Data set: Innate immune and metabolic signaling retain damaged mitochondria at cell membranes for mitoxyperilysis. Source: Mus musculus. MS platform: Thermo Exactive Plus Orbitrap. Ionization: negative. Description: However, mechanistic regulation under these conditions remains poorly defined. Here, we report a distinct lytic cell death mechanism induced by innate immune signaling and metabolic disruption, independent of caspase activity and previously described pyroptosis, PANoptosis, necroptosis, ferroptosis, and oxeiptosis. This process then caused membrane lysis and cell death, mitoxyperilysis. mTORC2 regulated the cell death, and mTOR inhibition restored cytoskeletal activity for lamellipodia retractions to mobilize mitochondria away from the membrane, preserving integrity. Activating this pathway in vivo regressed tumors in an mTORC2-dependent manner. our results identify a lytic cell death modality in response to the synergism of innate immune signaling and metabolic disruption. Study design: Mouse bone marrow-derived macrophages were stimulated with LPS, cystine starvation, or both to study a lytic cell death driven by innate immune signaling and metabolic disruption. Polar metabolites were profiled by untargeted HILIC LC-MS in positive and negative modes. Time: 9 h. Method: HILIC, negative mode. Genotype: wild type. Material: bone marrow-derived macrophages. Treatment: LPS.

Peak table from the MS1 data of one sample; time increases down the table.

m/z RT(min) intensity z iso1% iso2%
479.1476 9.11 9.7e4 - - -
128.9973 9.11 7.8e4 - - -
158.8708 9.11 7.3e4 - - -
286.1844 9.11 7.0e4 - - -
288.0723 9.11 6.9e4 - - -
270.7977 9.15 2.9e5 - - -
374.1756 9.15 2.3e5 - - -
103.0400 9.15 1.4e5 - - -
99.0087 9.15 1.3e5 - - -
272.7946 9.15 1.3e5 - - -
398.1044 9.15 1.2e5 - - -
311.1685 9.15 8.9e4 - - -
356.0938 9.15 6.7e4 - - -
301.1207 9.15 5.7e4 - - -
268.8005 9.19 5.0e5 - - -
266.8034 9.19 3.2e5 - - -
410.1522 9.19 2.7e5 - - -
326.7594 9.19 1.2e5 - - -
328.7566 9.19 8.9e4 - - -
121.9439 9.19 7.8e4 - - -
137.8918 9.19 6.5e4 - - -
440.9088 9.19 5.3e4 - - -
740.5018 9.19 5.3e4 - - -
96.9221 9.23 9.7e5 - - -
150.8865 9.23 5.2e5 - - -
152.8836 9.23 5.0e5 - - -
166.0178 9.23 3.5e5 - - -
210.8421 9.23 2.6e5 - - -
138.0561 9.23 2.4e5 - - -
208.8451 9.23 2.1e5 - - -
321.0913 9.23 1.6e5 - - -
171.8321 9.23 1.5e5 - - -
154.8807 9.23 1.4e5 - - -
158.0821 9.23 1.4e5 - - -
212.8393 9.23 1.1e5 - - -
74.0244 9.23 1.1e5 - - -
406.1984 9.23 9.7e4 - - -
442.1748 9.23 8.5e4 - - -
412.1489 9.23 8.0e4 - - -
324.7624 9.23 7.4e4 - - -
335.0591 9.23 5.1e4 - - -
129.0439 9.23 4.8e4 - - -
166.0509 9.27 9.5e5 1 6 -
220.0647 9.27 5.8e5 - - -
275.1034 9.27 1.4e5 - - -
228.0432 9.27 1.4e5 - - -
396.0872 9.27 1.3e5 - - -
74.0065 9.27 1.1e5 - - -
202.0275 9.27 1.1e5 - - -
125.9291 9.27 5.5e4 - - -
87.0448 9.31 4.4e5 - - -
883.5386 9.31 3.4e5 1 51 -
391.0501 9.31 3.0e5 - - -
129.0417 9.31 1.4e5 - - -
129.0373 9.31 1.1e5 - - -
885.5544 9.35 8.0e5 1 48 -
485.0996 9.35 4.4e5 - - -
85.0086 9.35 3.7e5 - - -
85.0211 9.35 3.4e5 - - -
85.0213 9.35 2.4e5 - - -
201.1131 9.35 2.3e5 - - -
170.0458 9.35 1.9e5 - - -
85.0392 9.35 1.5e5 - - -
74.0064 9.35 1.3e5 - - -
88.0038 9.35 1.1e5 - - -
299.0383 9.35 1.0e5 - - -
85.0135 9.35 9.1e4 - - -
129.0438 9.35 7.5e4 - - -
128.8267 9.35 7.0e4 - - -
129.0610 9.35 6.5e4 - - -
84.9880 9.35 5.7e4 - - -
134.8660 9.39 1.1e6 - - -
324.9916 9.39 7.6e5 1 15 -
303.0094 9.39 5.6e5 1 16 -
433.0362 9.39 5.1e5 - - -
85.0381 9.39 3.4e5 - - -
85.0498 9.39 3.3e5 - - -
129.0358 9.39 3.3e5 - - -
129.0582 9.39 3.3e5 - - -
129.0048 9.39 3.0e5 - - -
85.0210 9.39 3.0e5 - - -
128.9809 9.39 2.7e5 - - -
116.9725 9.39 2.6e5 - - -
129.0026 9.39 2.0e5 - - -
211.0224 9.39 1.8e5 - - -
151.0012 9.39 1.8e5 - - -
136.9916 9.39 1.7e5 - - -
293.0963 9.39 1.4e5 - - -
96.9601 9.39 1.4e5 - - -
187.0975 9.39 1.3e5 - - -
255.0878 9.39 1.3e5 - - -
133.0505 9.39 1.2e5 - - -
283.0432 9.39 1.2e5 - - -
61.0175 9.39 1.1e5 - - -
455.0185 9.39 9.9e4 - - -
103.0037 9.39 9.9e4 - - -
155.0017 9.39 9.6e4 - - -
85.0514 9.39 9.3e4 - - -
477.0001 9.39 9.3e4 - - -
85.0163 9.39 8.4e4 - - -
